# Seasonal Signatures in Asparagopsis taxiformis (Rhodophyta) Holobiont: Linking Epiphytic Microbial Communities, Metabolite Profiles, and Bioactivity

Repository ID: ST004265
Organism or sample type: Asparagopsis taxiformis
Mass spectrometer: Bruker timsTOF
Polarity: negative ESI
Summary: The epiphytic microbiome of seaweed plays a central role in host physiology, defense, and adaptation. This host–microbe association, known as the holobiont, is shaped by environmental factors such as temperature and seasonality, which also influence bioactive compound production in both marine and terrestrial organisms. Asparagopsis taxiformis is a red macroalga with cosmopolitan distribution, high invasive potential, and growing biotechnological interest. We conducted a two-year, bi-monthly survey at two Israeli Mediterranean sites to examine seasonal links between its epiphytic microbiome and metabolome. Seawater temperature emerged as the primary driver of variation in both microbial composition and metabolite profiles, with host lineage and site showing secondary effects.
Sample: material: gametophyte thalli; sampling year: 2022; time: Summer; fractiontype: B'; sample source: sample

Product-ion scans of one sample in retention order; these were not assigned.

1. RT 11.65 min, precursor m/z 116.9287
(100.926 58)
(116.928 100)

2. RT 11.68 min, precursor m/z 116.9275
(100.925 51)
(116.929 100)

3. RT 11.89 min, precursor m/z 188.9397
(126.905 100)

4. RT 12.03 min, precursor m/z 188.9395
(126.905 100)

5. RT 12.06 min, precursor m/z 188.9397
(126.906 100)
(188.938 14)

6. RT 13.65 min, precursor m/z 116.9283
(100.925 77)
(116.927 100)

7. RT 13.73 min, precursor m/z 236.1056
(217.083 100)

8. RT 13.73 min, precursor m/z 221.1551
(221.153 100)

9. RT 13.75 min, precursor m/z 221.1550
(220.146 46)
(221.157 100)

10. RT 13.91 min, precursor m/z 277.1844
(277.184 100)

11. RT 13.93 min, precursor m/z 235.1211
(177.090 99)
(207.137 67)
(235.123 100)

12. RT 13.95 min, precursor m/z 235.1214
(178.096 100)
(218.095 95)

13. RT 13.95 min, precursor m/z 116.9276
(116.929 100)

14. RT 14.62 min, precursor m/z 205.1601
(205.161 100)

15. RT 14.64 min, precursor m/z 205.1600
(205.161 100)

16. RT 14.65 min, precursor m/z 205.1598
(205.160 100)
(205.182 5)

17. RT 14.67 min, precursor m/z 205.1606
(189.129 5)
(205.160 100)

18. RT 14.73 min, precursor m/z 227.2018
(188.937 59)
(227.202 100)

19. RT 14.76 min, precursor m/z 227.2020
(122.965 36)
(227.199 100)

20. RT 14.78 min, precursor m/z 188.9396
(126.905 100)

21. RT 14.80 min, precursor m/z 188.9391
(126.906 100)
(188.940 30)

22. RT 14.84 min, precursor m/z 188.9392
(114.966 14)
(126.905 100)

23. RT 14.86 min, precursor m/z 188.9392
(126.906 100)

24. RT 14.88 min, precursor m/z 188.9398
(126.905 100)

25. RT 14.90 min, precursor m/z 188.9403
(126.905 100)
(188.939 33)

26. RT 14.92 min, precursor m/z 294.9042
(188.940 100)

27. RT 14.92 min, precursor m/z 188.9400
(126.904 100)
(188.940 15)

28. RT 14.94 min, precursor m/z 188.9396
(126.905 100)
